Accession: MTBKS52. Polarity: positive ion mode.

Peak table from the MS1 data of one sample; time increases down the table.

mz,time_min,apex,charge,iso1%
591.574,15.18,1.9e1,-,-
575.552,15.18,1.4e1,-,-
381.207,15.18,1.4e1,-,-
335.283,15.18,1.2e1,-,-
470.473,15.19,2.0e1,-,-
525.526,15.19,1.9e1,-,-
551.552,15.19,1.4e1,-,-
584.640,15.19,1.0e1,-,-
128.955,15.19,8.6e0,-,-
538.538,15.20,3.8e1,-,-
620.621,15.20,3.3e1,-,-
541.216,15.20,2.2e1,-,-
630.606,15.20,2.2e1,-,-
639.160,15.20,1.6e1,-,-
690.697,15.20,1.4e1,-,-
615.573,15.20,1.2e1,-,-
178.998,15.20,1.0e1,-,-
478.450,15.20,1.7e1,-,-
675.662,15.20,1.7e1,-,-
505.244,15.20,1.3e1,-,-
492.467,15.20,1.2e1,-,-
485.290,15.20,1.1e1,-,-
574.545,15.21,2.4e1,-,-
156.993,15.21,2.2e1,-,-
494.816,15.21,2.1e1,-,-
158.997,15.21,1.5e1,-,-
927.250,15.21,1.3e1,-,-
136.024,15.21,1.1e1,-,-
286.912,15.22,1.8e1,-,-
567.571,15.22,1.8e1,-,-
468.448,15.22,1.8e1,-,-
528.566,15.22,1.4e1,-,-
638.665,15.23,2.0e1,-,-
103.960,15.23,1.9e1,-,-
586.543,15.23,1.8e1,-,-
642.616,15.23,1.8e1,-,-
102.130,15.23,1.5e1,-,-
609.625,15.23,1.5e1,-,-
518.474,15.23,1.5e1,-,-
570.609,15.23,1.0e1,-,-
552.551,15.24,4.1e1,-,-
648.654,15.24,3.3e1,1,48
114.019,15.24,2.6e1,-,-
546.498,15.24,2.5e1,-,-
589.550,15.24,2.0e1,-,-
113.521,15.24,1.8e1,-,-
154.972,15.24,1.6e1,-,-
597.636,15.24,1.5e1,-,-
670.621,15.24,1.5e1,-,-
594.600,15.25,3.7e1,-,-
560.524,15.25,2.6e1,-,-
688.660,15.25,1.6e1,-,-
111.282,15.25,1.1e1,-,-
550.537,15.26,3.9e1,-,-
674.663,15.26,2.8e1,-,-
506.466,15.26,2.4e1,-,-
140.966,15.26,2.4e1,-,-
313.915,15.26,1.9e1,-,-
660.658,15.26,1.9e1,-,-
530.481,15.26,1.4e1,-,-
509.499,15.26,1.3e1,-,-
645.623,15.26,1.2e1,-,-
505.262,15.26,1.1e1,-,-
536.526,15.26,4.7e1,-,-
566.575,15.26,4.3e1,-,-
241.888,15.26,3.0e1,-,-
656.625,15.26,1.8e1,-,-
182.191,15.26,1.7e1,-,-
541.570,15.26,1.6e1,-,-
183.968,15.26,1.2e1,-,-
142.994,15.27,3.8e1,-,-
512.518,15.27,2.9e1,-,-
256.917,15.27,2.3e1,-,-
540.562,15.27,2.3e1,-,-
551.531,15.27,2.1e1,-,-
338.342,15.27,2.0e1,-,-
538.546,15.28,4.2e1,-,-
568.588,15.28,3.0e1,-,-
114.021,15.28,1.9e1,-,-
680.715,15.28,1.8e1,-,-
185.997,15.28,1.1e1,-,-
663.463,15.28,1.1e1,-,-
138.982,15.29,3.7e1,-,-
548.516,15.29,3.7e1,-,-
616.594,15.29,2.9e1,-,-
146.985,15.29,2.5e1,-,-
507.273,15.29,2.4e1,1,33
508.486,15.29,2.4e1,-,-
586.536,15.29,2.3e1,-,-
658.638,15.29,1.8e1,-,-
525.534,15.29,1.7e1,-,-
558.500,15.29,1.7e1,-,-
617.576,15.29,1.6e1,-,-
553.550,15.29,1.5e1,-,-
178.994,15.29,1.0e1,-,-
618.610,15.30,3.9e1,-,-
596.612,15.30,3.1e1,-,-
549.537,15.30,1.8e1,-,-
584.497,15.30,1.3e1,-,-
576.559,15.31,3.4e1,-,-
